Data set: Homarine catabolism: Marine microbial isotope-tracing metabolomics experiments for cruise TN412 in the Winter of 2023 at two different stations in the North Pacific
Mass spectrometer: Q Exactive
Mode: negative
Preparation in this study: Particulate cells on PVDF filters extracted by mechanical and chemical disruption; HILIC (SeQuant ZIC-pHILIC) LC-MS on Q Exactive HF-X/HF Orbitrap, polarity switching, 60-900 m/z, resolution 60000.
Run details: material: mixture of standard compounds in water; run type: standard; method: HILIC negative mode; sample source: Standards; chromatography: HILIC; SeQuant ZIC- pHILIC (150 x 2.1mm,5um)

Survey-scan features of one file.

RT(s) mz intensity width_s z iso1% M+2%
295 159.067 3.7e5 16 - - -
295 124.051 3.6e5 17 - - -
295 95.024 3.0e5 17 - - -
295 177.078 2.6e5 15 - - -
295 134.071 2.1e5 11 - - -
295 162.078 1.9e5 12 - - -
295 76.987 1.8e5 12 - - -
295 202.073 1.6e5 11 - - -
295 160.051 1.4e5 15 - - -
295 216.089 1.2e5 12 - - -
295 123.067 1.2e5 9 - - -
295 160.062 1.2e5 17 - - -
295 111.019 1.2e5 19 - - -
295 120.019 8.5e4 11 - - -
295 137.046 7.9e4 18 - - -
295 146.046 7.7e4 8 - - -
295 137.071 7.6e4 17 - - -
295 138.030 7.0e4 9 - - -
295 191.057 5.9e4 17 - - -
295 176.057 5.9e4 7 - - -
295 147.056 4.6e4 12 - - -
296 61.001 2.5e5 12 - - -
296 250.037 4.4e4 5 - - -
297 61.027 8.0e4 27 - - -
300 199.170 3.9e4 16 - - -
300 77.968 3.9e4 5 - - -
301 146.965 9.4e4 15 - - -
302 311.169 3.9e4 6 - - -
303 149.027 4.1e4 8 - - -
305 211.278 4.1e4 13 - - -
308 76.987 1.8e5 10 - - -
308 61.004 5.5e4 15 - - -
308 114.935 5.4e4 15 - - -
308 201.089 3.9e4 16 - - -
309 138.030 6.1e4 21 - - -
309 107.049 5.0e4 54 - - -
309 243.100 4.9e4 14 - - -
310 230.139 4.6e4 22 - - -
311 61.998 9.5e4 28 - - -
311 96.008 5.0e4 24 - - -
311 112.039 4.0e4 6 - - -
312 146.024 5.1e4 9 - - -
313 203.093 7.2e4 10 - - -
313 228.089 6.4e4 19 - - -
313 176.082 5.9e4 12 - - -
313 147.030 5.4e4 6 - - -
313 146.046 5.2e4 5 - - -
313 238.128 5.2e4 22 - - -
313 292.141 5.1e4 24 - - -
314 135.970 6.6e4 40 - - -
314 196.062 5.1e4 9 - - -
314 199.073 4.8e4 26 - - -
314 93.045 4.6e4 12 - - -
315 102.027 4.8e5 29 - - -
315 61.004 5.4e4 10 - - -
315 824.726 4.4e4 5 - - -
315 283.630 4.2e4 41 - - -
316 187.073 4.2e4 9 - - -
317 135.944 1.5e5 128 - - -
317 84.027 4.2e4 16 - - -
318 135.043 1.4e5 15 - - -
318 117.045 5.5e4 23 - - -
318 239.105 4.4e4 15 - - -
319 61.017 2.9e5 5 - - -
319 214.080 1.8e5 116 - - -
319 197.042 8.2e4 12 - - -
320 224.094 4.2e4 16 - - -
323 174.067 6.8e4 21 - - -
323 196.062 5.4e4 9 - - -
323 188.057 5.1e4 33 - - -
323 119.035 4.7e4 13 - - -
325 203.093 6.3e4 12 - - -
326 380.714 2.1e5 8 - - -
326 206.950 6.7e4 54 - - -
326 164.046 5.3e4 27 - - -
327 261.960 4.4e5 12 - - -
327 276.799 1.2e5 6 - - -
327 318.737 8.6e4 11 - - -
327 226.830 8.3e4 10 - - -
328 188.905 4.7e5 9 - - -
328 316.739 1.4e5 10 - - -
328 239.140 5.2e4 8 - - -
328 89.023 4.9e4 10 - - -
328 226.963 4.6e4 18 - - -
329 66.008 2.8e5 8 - - -
329 61.027 7.7e4 56 - - -
329 250.036 5.6e4 11 - - -
329 117.020 5.5e4 25 - - -
329 93.045 4.7e4 8 - - -
330 61.017 4.7e5 8 - - -
330 154.086 7.1e4 42 - - -
330 211.882 5.7e4 12 - - -
330 80.916 5.3e4 8 - - -
330 212.236 5.3e4 6 - - -
330 126.877 4.4e4 8 - - -
331 74.032 1.6e5 29 - - -
331 171.138 4.1e4 15 - - -
332 107.049 4.7e4 10 - - -
332 72.008 4.3e4 9 - - -
332 238.127 4.2e4 12 - - -
333 77.968 4.2e4 9 - - -
335 216.089 5.3e4 4 - - -
335 272.922 4.2e4 9 - - -
335 117.928 4.0e4 19 - - -
336 103.039 4.0e4 8 - - -
337 473.283 4.8e4 9 - - -
340 114.935 5.5e4 24 - - -
340 171.999 5.3e4 21 - - -
341 212.132 5.1e4 60 - - -
342 61.002 2.7e5 6 - - -
342 61.004 5.2e4 13 - - -
342 211.912 4.8e4 11 - - -
342 151.039 4.0e4 13 - - -
343 111.019 1.2e5 32 - - -
343 96.008 5.6e4 30 - - -
343 78.918 5.0e4 16 - - -
344 110.035 4.5e5 16 - - -
344 163.062 4.5e5 16 - - -
344 148.051 4.3e5 17 - - -
344 124.051 4.0e5 16 - - -
344 118.040 3.9e5 23 - - -
344 66.009 3.7e5 6 - - -
344 111.055 3.6e5 16 - - -
344 147.067 3.6e5 22 - - -
344 95.024 3.3e5 10 - - -
344 150.066 3.3e5 33 - - -
344 122.035 3.2e5 12 - - -
344 159.067 3.2e5 18 - - -
344 138.066 2.6e5 17 - - -
344 175.062 2.6e5 6 - - -
344 186.078 2.5e5 23 - - -
344 96.056 2.5e5 16 - - -
344 177.078 2.2e5 21 - - -
344 97.040 2.0e5 7 - - -
344 67.029 1.9e5 16 - - -
344 108.056 1.9e5 18 - - -
344 134.071 1.8e5 16 - - -
344 172.062 1.8e5 16 - - -
344 108.019 1.8e5 16 - - -
344 173.083 1.8e5 17 - - -
344 149.046 1.6e5 17 - - -
344 89.013 1.5e5 34 - - -
344 162.078 1.4e5 16 - - -
344 135.055 1.2e5 10 - - -
344 135.030 1.1e5 20 - - -
344 104.024 1.0e5 8 - - -
344 137.035 9.4e4 6 - - -
344 156.056 9.3e4 9 - - -
344 151.062 9.2e4 11 - - -
344 108.039 8.9e4 19 - - -
344 61.036 8.7e4 57 - - -
344 164.082 8.7e4 17 - - -
344 166.062 8.0e4 8 - - -
344 117.019 7.9e4 40 - - -
344 138.030 7.5e4 10 - - -
344 146.054 7.4e4 5 - - -
344 140.046 7.1e4 8 - - -
344 546.825 6.9e4 54 - - -
344 117.045 6.8e4 19 - - -
344 134.059 6.7e4 12 - - -
344 139.050 6.4e4 21 - - -
344 137.046 6.1e4 40 - - -
344 149.082 5.2e4 14 - - -
344 119.035 4.5e4 8 - - -
344 187.073 4.1e4 23 - - -
345 123.067 1.1e5 16 - - -
345 183.067 8.4e4 11 - - -
345 173.046 7.2e4 18 - - -
345 237.089 6.5e4 8 - - -
345 239.105 5.9e4 33 - - -
345 211.073 5.3e4 20 - - -
345 72.008 4.0e4 10 - - -
346 179.057 4.4e4 13 - - -
347 71.013 6.5e4 43 - - -
347 135.970 6.5e4 82 - - -
348 131.035 3.7e5 10 - - -
348 157.051 3.0e5 23 1 10 -
348 113.054 1.1e5 17 - - -
348 98.035 9.4e4 10 - - -
348 94.040 8.4e4 17 - - -
348 188.057 6.9e4 20 - - -
348 80.916 5.3e4 38 - - -
348 94.003 5.2e4 14 - - -
348 155.036 5.1e4 8 - - -
348 147.030 4.6e4 22 - - -
348 184.007 4.2e4 15 - - -
349 130.040 4.2e5 23 - - -
349 61.017 1.6e5 5 - - -
349 165.077 8.2e4 16 - - -
349 142.040 6.7e4 20 - - -
349 203.093 5.5e4 31 - - -
350 204.089 6.8e4 25 - - -
350 230.105 5.5e4 16 - - -
350 143.035 4.5e4 12 - - -
352 188.093 7.3e4 40 - - -
352 164.046 5.3e4 33 - - -
352 121.059 4.4e4 30 - - -
352 151.050 4.1e4 14 - - -
352 235.121 1.1e5 75 - - -
353 76.987 1.5e5 6 - - -
354 81.045 4.5e5 19 - - -
354 99.019 1.5e5 24 - - -
354 119.035 5.0e4 7 - - -
355 116.024 1.3e5 20 - - -
355 161.082 1.2e5 15 - - -
355 84.019 9.8e4 5 - - -
355 131.070 9.4e4 47 - - -
355 120.019 6.6e4 11 - - -
355 196.062 5.1e4 21 - - -
355 137.046 4.6e4 5 - - -
355 123.019 4.4e4 33 - - -
356 201.078 6.4e4 25 - - -
356 243.100 5.0e4 29 - - -
356 176.082 4.8e4 36 - - -
357 172.957 4.1e4 7 - - -
358 148.062 9.5e4 33 - - -
359 61.017 1.9e5 19 - - -
359 199.073 6.1e4 37 - - -
359 77.968 4.2e4 14 - - -
360 337.906 5.0e4 20 - - -
360 114.935 4.7e4 16 - - -
362 377.983 4.4e4 19 - - -
363 114.935 4.8e4 18 - - -
364 142.050 4.7e4 42 - - -
364 718.761 4.4e4 21 - - -
367 171.067 3.4e5 33 1 10 -
367 144.056 2.0e5 8 - - -
367 116.024 1.6e5 11 - - -
367 189.078 1.6e5 8 - - -
367 198.078 1.5e5 6 - - -
367 174.078 1.4e5 5 - - -
367 119.060 1.3e5 29 - - -
367 210.078 1.1e5 5 - - -
367 133.040 9.5e4 5 - - -
367 191.093 9.2e4 9 - - -
367 174.067 8.2e4 4 - - -
367 225.089 8.0e4 12 - - -
367 147.030 5.5e4 32 - - -
367 131.043 4.9e4 13 - - -
367 123.019 4.4e4 9 - - -
367 143.035 4.0e4 8 - - -
368 158.072 6.6e4 59 - - -
368 146.054 5.3e4 7 - - -
369 171.138 5.1e4 17 - - -
369 146.024 4.5e4 6 - - -
370 283.630 4.1e4 42 - - -
371 230.105 4.6e4 9 - - -
371 149.082 4.0e4 7 - - -
372 196.062 4.7e4 8 - - -
375 95.060 7.9e4 12 - - -
375 134.059 4.5e4 28 - - -
375 61.036 6.8e4 16 - - -
375 824.725 5.5e4 28 - - -
378 134.046 1.6e5 28 - - -
379 187.061 1.6e5 37 - - -
379 186.001 4.4e4 19 - - -
381 76.987 2.2e5 5 - - -
381 152.046 6.4e4 25 - - -
381 199.170 4.2e4 23 - - -
381 264.109 4.0e4 11 - - -
381 718.761 3.9e4 6 - - -
383 138.066 2.8e5 13 - - -
383 67.029 2.4e5 11 - - -
383 108.019 2.2e5 9 - - -
383 134.071 2.0e5 14 - - -
383 119.060 1.5e5 13 - - -
383 137.035 1.2e5 14 - - -
383 104.024 1.2e5 12 - - -
383 96.008 9.0e4 11 - - -
383 98.035 8.9e4 11 - - -
383 203.093 7.3e4 12 - - -
383 127.050 7.0e4 11 - - -
383 191.093 6.8e4 27 - - -
383 150.030 6.0e4 12 - - -
383 171.138 5.9e4 9 - - -
383 164.065 5.5e4 8 - - -
383 171.998 5.1e4 12 - - -
383 201.089 5.0e4 8 - - -
383 110.024 4.6e4 10 - - -
383 72.008 4.4e4 33 - - -
384 237.124 3.1e5 244 - - -
384 114.935 5.5e4 18 - - -
384 211.912 5.1e4 7 - - -
384 166.062 5.1e4 6 - - -
385 210.078 6.1e4 11 - - -
385 129.055 5.0e4 16 - - -
385 139.050 4.3e4 12 - - -
385 93.028 4.3e4 8 - - -
386 79.029 6.7e4 27 - - -
386 123.019 6.4e4 14 - - -
386 164.046 5.2e4 20 - - -
386 115.050 5.2e4 11 - - -
386 156.056 8.6e4 15 - - -
386 174.067 5.4e4 5 - - -
386 119.048 4.5e4 5 - - -
387 206.950 4.4e4 20 - - -
387 239.105 4.3e4 19 - - -
388 137.940 8.1e4 17 - - -
388 239.140 6.4e4 71 - - -
389 196.062 5.9e4 11 - - -
389 115.029 5.4e4 15 - - -
389 230.105 4.3e4 9 - - -
390 126.904 2.0e5 34 - - -
390 117.055 1.4e5 31 - - -
391 283.630 4.4e4 22 - - -
396 238.128 5.4e4 49 - - -
396 204.088 5.1e4 15 - - -
396 127.050 5.1e4 6 - - -
396 319.140 5.0e4 20 - - -
397 90.970 4.1e4 7 - - -
398 119.024 9.0e4 12 - - -
398 174.067 5.3e4 11 - - -
398 143.035 5.1e4 5 - - -
398 176.082 4.4e4 13 - - -
399 171.138 4.7e4 6 - - -
399 362.107 4.1e4 8 - - -
400 188.093 5.1e4 9 - - -
400 96.987 4.8e4 4 - - -
401 250.037 3.9e4 6 - - -
403 61.017 3.9e5 8 - - -
403 128.034 1.4e5 52 - - -
403 211.912 1.0e5 5 - - -
403 61.036 7.9e4 7 - - -
403 143.070 6.0e4 36 - - -
403 171.999 5.7e4 14 - - -
403 99.008 5.0e4 41 - - -
404 118.040 3.0e5 5 - - -
404 226.950 5.4e4 22 - - -
404 148.112 5.1e4 15 - - -
405 80.916 6.0e4 31 - - -
405 94.040 5.0e4 12 - - -
406 170.996 6.6e4 46 - - -
407 61.002 1.9e5 7 - - -
407 101.077 1.2e5 7 - - -
407 61.027 9.3e4 31 - - -
408 212.132 6.0e4 58 - - -
409 336.327 6.3e4 6 - - -
410 90.009 2.5e5 4 - - -
410 116.024 1.3e5 13 - - -
410 152.046 6.7e4 7 - - -
410 119.024 5.9e4 7 - - -
410 79.029 4.4e4 5 - - -
411 131.035 3.4e5 5 - - -
411 160.062 1.1e5 7 - - -
411 110.043 7.5e4 7 - - -
411 157.011 5.3e4 24 - - -
412 215.009 6.9e4 28 - - -
413 506.833 7.5e4 5 - - -
415 158.071 6.4e4 7 - - -
415 174.067 6.1e4 10 - - -
416 157.051 2.6e5 14 - - -
416 202.073 1.3e5 12 - - -
416 138.019 1.1e5 9 - - -
416 210.078 1.1e5 6 - - -
416 173.046 8.2e4 34 - - -
416 133.059 8.0e4 10 - - -
416 169.051 6.2e4 7 - - -
416 171.999 6.6e4 6 - - -
418 214.080 1.8e5 52 - - -
418 61.017 2.9e5 6 - - -
418 101.078 1.4e5 6 - - -
419 114.019 1.1e5 18 - - -
419 140.977 9.8e4 9 - - -
421 61.036 9.0e4 9 - - -
421 185.006 6.4e4 7 - - -
421 135.970 6.2e4 6 - - -
421 334.935 5.6e4 7 - - -
422 100.761 1.5e5 18 - - -
422 89.023 1.2e5 25 - - -
422 284.268 8.5e4 8 - - -
423 169.098 2.0e5 98 - - -
423 168.049 1.1e5 61 - - -
423 225.038 1.1e5 33 - - -
423 150.030 5.7e4 7 - - -
425 122.035 3.4e5 6 - - -
425 94.029 9.1e4 16 - - -
426 162.078 1.4e5 12 - - -
426 190.073 1.1e5 17 - - -
426 100.928 9.6e4 7 - - -
426 156.056 9.6e4 8 - - -
427 186.001 1.1e5 34 - - -
428 65.997 4.1e5 15 - - -
428 131.035 4.0e5 7 - - -
428 186.078 3.5e5 6 - - -
428 97.040 2.4e5 11 - - -
428 67.029 2.3e5 11 - - -
428 108.056 2.3e5 11 - - -
428 69.008 2.0e5 11 - - -
428 172.062 2.0e5 8 - - -
428 167.057 1.4e5 56 - - -
429 123.055 4.8e5 8 - - -
429 118.040 4.7e5 5 - - -
429 82.029 4.7e5 12 - - -
429 159.067 4.4e5 6 - - -
429 134.035 3.9e5 7 - - -
429 124.051 3.8e5 5 - - -
429 171.067 3.6e5 15 - - -
429 95.024 3.2e5 10 - - -
429 162.066 3.1e5 8 - - -
429 138.066 3.1e5 16 - - -
